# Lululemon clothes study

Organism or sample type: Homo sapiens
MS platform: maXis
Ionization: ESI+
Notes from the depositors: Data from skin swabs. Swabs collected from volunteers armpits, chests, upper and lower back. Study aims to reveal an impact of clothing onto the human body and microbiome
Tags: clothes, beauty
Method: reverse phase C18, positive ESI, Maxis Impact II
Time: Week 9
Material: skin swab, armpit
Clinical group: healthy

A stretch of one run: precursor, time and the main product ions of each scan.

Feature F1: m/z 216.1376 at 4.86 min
strong (>30%): 216.139
medium (5-30%): 95.085 96.050 123.110 131.072 183.111 187.077 187.098 188.112 199.133

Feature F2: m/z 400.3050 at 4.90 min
strong (>30%): 400.308
medium (5-30%): 95.085 123.113 183.174 184.174 248.120 308.689 367.198 371.727 398.289

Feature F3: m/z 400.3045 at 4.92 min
strong (>30%): 400.304
medium (5-30%): 85.029 95.092 96.091 145.099 165.166 181.119 255.126 365.227 398.289

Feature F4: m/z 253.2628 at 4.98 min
strong (>30%): 253.264
medium (5-30%): 139.147 147.085 196.207 209.116 210.120 216.947
weak (<5%): 123.116 224.145 251.715

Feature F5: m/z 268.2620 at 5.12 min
strong (>30%): 95.081 174.115 185.121 224.165 224.201 229.055 238.247 239.244 248.098 253.082

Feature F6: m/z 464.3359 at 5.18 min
strong (>30%): 464.337
medium (5-30%): 85.030 95.088 150.051 161.134 193.109 317.072 321.238 366.184 411.332

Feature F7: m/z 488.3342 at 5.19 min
strong (>30%): 488.341
medium (5-30%): 169.101 171.122 173.137 185.086 211.111 231.179 426.112 461.753 469.324

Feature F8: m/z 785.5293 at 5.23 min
strong (>30%): 268.265 371.328
medium (5-30%): 211.212 269.269 371.255 372.327 373.328 383.303 393.306 414.326

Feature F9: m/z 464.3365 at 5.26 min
strong (>30%): 157.122 464.338
medium (5-30%): 107.086 115.080 119.099 158.132 215.163 233.170 245.196 445.286

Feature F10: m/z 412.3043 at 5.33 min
strong (>30%): 412.306
medium (5-30%): 97.103 109.096 121.105 135.116 162.109 211.204 233.163 323.258 377.272

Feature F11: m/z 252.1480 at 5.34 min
strong (>30%): 203.111 231.125 252.148
medium (5-30%): 125.055 149.140 174.090 175.091 194.109 205.070 235.174

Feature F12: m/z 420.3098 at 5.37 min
strong (>30%): 420.310
medium (5-30%): 93.074 95.084 99.079 106.049 125.099 133.102 149.061 252.158 290.029

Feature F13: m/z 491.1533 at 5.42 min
strong (>30%): 334.096 488.329
medium (5-30%): 105.033 149.060 160.991 335.094 371.083 475.105 476.107 489.334

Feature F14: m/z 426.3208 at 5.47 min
strong (>30%): 426.321
medium (5-30%): 135.116 158.126 191.180 209.191 217.158 223.087 243.173 265.144 297.164

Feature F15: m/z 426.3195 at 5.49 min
strong (>30%): 426.321
medium (5-30%): 97.101 107.085 121.100 132.081 149.094 151.072 173.097 209.174 295.114

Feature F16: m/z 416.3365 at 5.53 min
strong (>30%): 416.336
medium (5-30%): 99.056 131.075 133.064 144.081 165.055 227.129 325.269 414.320 414.348

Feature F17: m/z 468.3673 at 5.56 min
strong (>30%): 468.366
medium (5-30%): 87.081 95.085 99.079 144.101 157.054 175.149 307.261 444.211 454.341

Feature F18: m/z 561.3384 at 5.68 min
strong (>30%): 561.341
medium (5-30%): 151.063 200.090 260.161 291.180 371.285 484.314 511.327 525.364 541.341

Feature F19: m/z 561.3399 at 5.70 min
strong (>30%): 561.338
medium (5-30%): 186.100 189.113 214.764 235.132 245.138 249.137 279.236 345.205 349.202

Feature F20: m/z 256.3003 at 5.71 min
strong (>30%): 237.219 256.299
medium (5-30%): 97.070 97.105 127.112 133.072 152.154 171.140 187.025 219.202

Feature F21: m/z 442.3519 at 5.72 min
strong (>30%): 442.354
weak (<5%): 85.031 105.071 125.133 179.147 189.098 239.128 361.152 424.331 440.344

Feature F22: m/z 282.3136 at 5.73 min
strong (>30%): 203.110 225.115 282.316
medium (5-30%): 95.087 137.102 144.065 174.087 197.056 232.128 267.188

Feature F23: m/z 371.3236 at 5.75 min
strong (>30%): 268.265 269.262 371.319
medium (5-30%): 189.005 229.146 260.120 281.275 286.142 348.187 369.208

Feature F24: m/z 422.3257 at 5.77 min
strong (>30%): 422.327
medium (5-30%): 101.098 155.106 169.081 170.004 249.128 259.064 361.240 383.179 408.208

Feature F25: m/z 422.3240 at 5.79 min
strong (>30%): 422.329
medium (5-30%): 115.110 154.103 173.160 187.150 189.109 344.218 361.236 375.159 403.733

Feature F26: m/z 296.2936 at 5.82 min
strong (>30%): 296.292
medium (5-30%): 97.054 123.114 135.080 181.124 229.197 243.210 260.064 277.122 278.726

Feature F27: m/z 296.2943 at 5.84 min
strong (>30%): 296.294
medium (5-30%): 121.102 137.097 153.126 165.132 193.165 207.051 261.180 279.232 289.169

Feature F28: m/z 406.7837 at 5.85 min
strong (>30%): 95.086 109.066 211.140 215.120 223.129 231.094 261.155 291.187 351.254 405.217

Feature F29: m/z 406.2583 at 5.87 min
strong (>30%): 406.258
medium (5-30%): 117.091 175.136 191.026 194.101 231.097 281.172 281.215 298.154 325.166

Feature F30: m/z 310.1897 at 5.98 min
strong (>30%): 203.111 310.191
medium (5-30%): 145.058 174.092 223.129 231.089 232.129 249.105 297.182 307.144

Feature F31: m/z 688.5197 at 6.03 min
strong (>30%): 131.107 688.521
medium (5-30%): 135.078 174.102 175.132 189.150 247.187 393.164 671.496 686.446

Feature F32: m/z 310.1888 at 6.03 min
strong (>30%): 101.060 121.059 121.109 139.112 154.073 172.080 203.108 232.131 280.147 310.192

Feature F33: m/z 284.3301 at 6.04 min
strong (>30%): 284.331
medium (5-30%): 97.070 100.045 151.109 217.070 223.141 240.207 240.233 241.234 249.263

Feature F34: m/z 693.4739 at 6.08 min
strong (>30%): 693.478
medium (5-30%): 101.060 365.137 647.391 689.409 691.460
weak (<5%): 351.248 370.142 411.165 437.185

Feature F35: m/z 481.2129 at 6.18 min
strong (>30%): 481.215
medium (5-30%): 225.152 243.164 287.190 331.219 349.230 375.241 401.254 419.271 420.272

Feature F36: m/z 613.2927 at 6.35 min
strong (>30%): 613.291
medium (5-30%): 188.097 207.051 233.069 259.081 401.256 445.282 489.327 533.334 534.343

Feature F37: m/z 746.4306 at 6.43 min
strong (>30%): 649.451 650.454
medium (5-30%): 651.455
weak (<5%): 189.045 251.080 446.294 621.397 631.439 649.338 665.417

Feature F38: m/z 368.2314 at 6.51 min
strong (>30%): 203.112 368.230
medium (5-30%): 157.120 232.132 249.101 289.106 289.138 325.370 347.169 349.313

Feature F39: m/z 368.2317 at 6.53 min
strong (>30%): 368.232
medium (5-30%): 129.021 145.070 203.045 203.112 209.075 232.134 261.141 289.133 347.178

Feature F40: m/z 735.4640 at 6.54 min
strong (>30%): 735.467
medium (5-30%): 137.095 141.166 421.152 421.308 534.358 579.830 732.544 733.442 733.546

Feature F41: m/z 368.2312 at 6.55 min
strong (>30%): 368.232
medium (5-30%): 89.061 155.046 174.095 203.111 249.098 289.130 339.186 347.175 348.181

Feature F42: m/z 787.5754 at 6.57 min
strong (>30%): 131.106 189.148
medium (5-30%): 117.091 132.111 175.137 207.157 247.189 265.204 305.232 787.573

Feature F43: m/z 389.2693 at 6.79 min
strong (>30%): 99.081 117.091 157.123 175.133 215.166 233.173
medium (5-30%): 81.032 158.126 176.135 291.214

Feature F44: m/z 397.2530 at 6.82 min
strong (>30%): 157.119 203.111 231.086 232.132 347.173 397.254
medium (5-30%): 177.179 277.145 382.332 387.196

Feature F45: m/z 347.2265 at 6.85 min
strong (>30%): 347.227
medium (5-30%): 173.043 174.094 203.112 231.092 232.134 249.102 289.138 307.142 339.655

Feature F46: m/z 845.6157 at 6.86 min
strong (>30%): 131.107 189.147
medium (5-30%): 159.145 185.107 190.149 207.158 247.189 265.203 305.235 363.273

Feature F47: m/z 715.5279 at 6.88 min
strong (>30%): 115.112 173.154 231.195 655.500 656.502
medium (5-30%): 174.158 191.163 233.175 249.208 657.505

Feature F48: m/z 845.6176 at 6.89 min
strong (>30%): 131.106 189.149 677.490
medium (5-30%): 132.111 265.199 324.007 349.265 509.311 707.503 750.428

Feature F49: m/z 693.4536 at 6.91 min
strong (>30%): 693.451
medium (5-30%): 167.051 259.125 362.231 379.259 399.201 409.303 471.350 684.394 691.466

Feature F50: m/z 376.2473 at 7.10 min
strong (>30%): 203.109 376.249
medium (5-30%): 174.075 231.089 232.091 232.132 234.137 261.149 309.153 347.176

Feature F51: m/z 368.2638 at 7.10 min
strong (>30%): 115.112 117.092 173.150 175.130 233.174
medium (5-30%): 81.030 175.173 176.135 234.178 307.251

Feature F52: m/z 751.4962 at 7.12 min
strong (>30%): 751.495
medium (5-30%): 305.087 385.235 385.742 386.229
weak (<5%): 386.736 387.237 424.201 597.313 655.348

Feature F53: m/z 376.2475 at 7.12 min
strong (>30%): 232.133 261.154 376.249
medium (5-30%): 203.107 205.072 213.077 231.090 249.109 290.181 347.174

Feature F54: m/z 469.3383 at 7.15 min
strong (>30%): 89.061 133.086 177.113 391.346 466.778
medium (5-30%): 232.127 285.278 391.315 392.335 460.286

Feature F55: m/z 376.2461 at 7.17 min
strong (>30%): 376.247
medium (5-30%): 101.098 115.114 135.115 173.152 191.058 203.109 345.205 347.174 348.183

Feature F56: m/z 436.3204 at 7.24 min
strong (>30%): 99.081 117.092 175.133 233.176
medium (5-30%): 101.096 115.076 157.122 234.177 239.150 291.218

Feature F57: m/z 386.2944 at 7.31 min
strong (>30%): 117.092 175.133
medium (5-30%): 115.112 118.095 173.154 176.137 233.176 234.181 291.215
weak (<5%): 99.082

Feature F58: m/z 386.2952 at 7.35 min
strong (>30%): 117.091 175.133
medium (5-30%): 115.075 115.112 118.096 173.154 233.175 291.218 367.269
weak (<5%): 176.136

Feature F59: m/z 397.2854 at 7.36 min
strong (>30%): 115.112 117.091 173.154 175.133 233.175
medium (5-30%): 115.076 118.095 174.162 176.138 234.178

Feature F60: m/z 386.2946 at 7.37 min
strong (>30%): 117.092 175.133
medium (5-30%): 115.076 115.112 118.095 135.102 173.155 233.176 234.178 349.256

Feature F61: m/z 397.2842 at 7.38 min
strong (>30%): 115.113 117.092 173.153 175.132 233.175
medium (5-30%): 81.031 115.074 174.155 234.179 291.220

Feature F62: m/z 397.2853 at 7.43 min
strong (>30%): 115.111 117.092 173.152 174.151 175.133 233.174 296.287
medium (5-30%): 97.062 234.179 250.184

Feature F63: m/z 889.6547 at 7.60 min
strong (>30%): 115.112 173.153 231.193 249.206 289.239 829.626 830.626
medium (5-30%): 117.092 405.324 831.621

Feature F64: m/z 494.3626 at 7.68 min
strong (>30%): 99.081 117.092 157.123 175.134
medium (5-30%): 101.097 115.076 133.086 177.112 233.176 283.176

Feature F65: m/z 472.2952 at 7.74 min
strong (>30%): 115.114 247.046 305.059 349.115 406.233 472.296
medium (5-30%): 174.157 176.147 265.163 363.123

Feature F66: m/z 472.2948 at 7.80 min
strong (>30%): 115.112 173.154 191.018 204.078 211.027 233.178 247.044 249.039 249.066 472.297

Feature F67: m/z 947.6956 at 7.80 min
strong (>30%): 115.110 173.154 231.195 249.206 887.661 888.670
medium (5-30%): 191.166 232.200 289.237 889.674

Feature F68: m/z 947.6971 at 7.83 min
strong (>30%): 115.112 117.090 173.153 231.195 307.245 887.669
medium (5-30%): 101.095 249.206 347.282 888.662

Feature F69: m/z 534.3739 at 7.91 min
strong (>30%): 99.081 101.098 115.074 117.093 157.123 175.133 215.162 233.178
medium (5-30%): 159.139 291.214

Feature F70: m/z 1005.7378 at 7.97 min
strong (>30%): 173.155 174.160 231.198 234.178 249.205 945.716 946.714 947.711
medium (5-30%): 115.111 247.190

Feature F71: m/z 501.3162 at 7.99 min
strong (>30%): 114.880 115.110 173.150 191.019 233.167 247.055 249.063 263.083 289.234 501.310

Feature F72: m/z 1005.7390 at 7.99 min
strong (>30%): 115.112 117.091 173.155 231.195 249.203 945.711 946.719
medium (5-30%): 174.157 233.177 289.238

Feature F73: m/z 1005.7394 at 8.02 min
strong (>30%): 115.112 173.154 231.195 289.243 945.708
medium (5-30%): 117.090 307.250 347.272 946.712 947.712

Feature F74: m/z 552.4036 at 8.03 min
strong (>30%): 99.081 115.076 117.091 157.122 175.134 233.174
medium (5-30%): 176.136 215.166 234.178 291.218

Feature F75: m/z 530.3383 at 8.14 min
strong (>30%): 173.156 203.096 247.050 530.340
medium (5-30%): 145.035 231.207 236.022 261.126 423.195 482.253

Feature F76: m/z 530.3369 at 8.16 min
strong (>30%): 115.110 161.012 204.999 207.014 247.044 249.060 261.145 286.109 349.191 530.342

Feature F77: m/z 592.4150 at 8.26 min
strong (>30%): 117.091 157.123 175.134 233.175
medium (5-30%): 81.032 99.080 101.097 115.078 215.166 291.215

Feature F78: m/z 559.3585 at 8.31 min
strong (>30%): 115.112 173.160 211.033 232.116 305.117 307.104 347.274 423.191 539.277 559.357

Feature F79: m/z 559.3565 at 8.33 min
strong (>30%): 559.357
medium (5-30%): 90.969 173.155 191.020 209.042 247.032 292.225 305.091 348.693 366.146

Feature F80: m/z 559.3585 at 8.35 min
strong (>30%): 115.113 211.031 231.049 247.054 249.053 251.185 559.359
medium (5-30%): 189.001 207.026 305.085

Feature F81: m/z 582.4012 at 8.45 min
strong (>30%): 117.091 173.155 582.405
medium (5-30%): 81.032 115.111 174.157 231.193 313.195 445.319 579.929

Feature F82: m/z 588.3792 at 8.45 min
strong (>30%): 115.110 157.122 175.134 191.023 207.019 247.047 262.070 405.181 465.211 467.352

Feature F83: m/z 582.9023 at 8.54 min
strong (>30%): 115.112 173.154 582.906
medium (5-30%): 101.096 116.116 117.092 174.159 231.172 307.246 487.332

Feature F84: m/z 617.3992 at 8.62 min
strong (>30%): 117.098 173.157 191.019 203.090 207.012 247.047 307.109 308.109 367.139 617.404

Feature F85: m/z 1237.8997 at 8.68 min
strong (>30%): 173.154 1177.873 1178.883
medium (5-30%): 101.101 115.112 117.095 293.224 365.298 423.324 1235.924

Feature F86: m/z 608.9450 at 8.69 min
strong (>30%): 115.114 117.090 173.154 231.198 243.177 608.954
medium (5-30%): 174.159 214.158 233.177 272.197

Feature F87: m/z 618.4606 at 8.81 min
strong (>30%): 115.112 117.092 173.155 175.134 233.177
medium (5-30%): 115.076 118.095 174.157 291.218 349.261

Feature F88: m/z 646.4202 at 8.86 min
strong (>30%): 115.136 117.117 173.179 175.126 206.991 232.056 233.176 305.002 305.102 646.429

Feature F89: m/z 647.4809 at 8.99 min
strong (>30%): 115.112 117.092 173.155 175.134 233.176
medium (5-30%): 101.097 115.076 174.159 231.196 291.217

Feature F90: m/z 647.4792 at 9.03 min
strong (>30%): 115.113 117.092 173.154 175.134 233.175
medium (5-30%): 101.097 115.076 116.116 231.196 291.217

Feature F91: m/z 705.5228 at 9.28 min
strong (>30%): 115.113 117.092 173.154 175.133 233.176
medium (5-30%): 101.096 115.075 231.195 291.217 349.257

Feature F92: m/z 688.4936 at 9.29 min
strong (>30%): 115.112 117.092 173.154 175.134 233.175 309.228
medium (5-30%): 101.101 115.073 231.196 291.217

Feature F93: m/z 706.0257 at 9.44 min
strong (>30%): 115.112 117.092 173.154 175.133 233.176 291.220
medium (5-30%): 101.097 115.076 176.137 231.195

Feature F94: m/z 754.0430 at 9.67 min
strong (>30%): 81.033 173.152 297.206 601.443 622.424 677.467 718.501 734.524 751.574 754.044

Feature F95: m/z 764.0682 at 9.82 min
strong (>30%): 115.111 117.091 173.153 175.133 233.175
medium (5-30%): 115.075 174.157 249.204 291.213 349.259

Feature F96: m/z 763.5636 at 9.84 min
strong (>30%): 115.112 117.090 173.154 175.134 233.176
medium (5-30%): 101.098 115.075 116.114 174.152 231.194

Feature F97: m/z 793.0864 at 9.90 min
strong (>30%): 115.112 117.091 173.154 175.133 231.196 233.175
medium (5-30%): 101.095 115.076 116.116 291.216
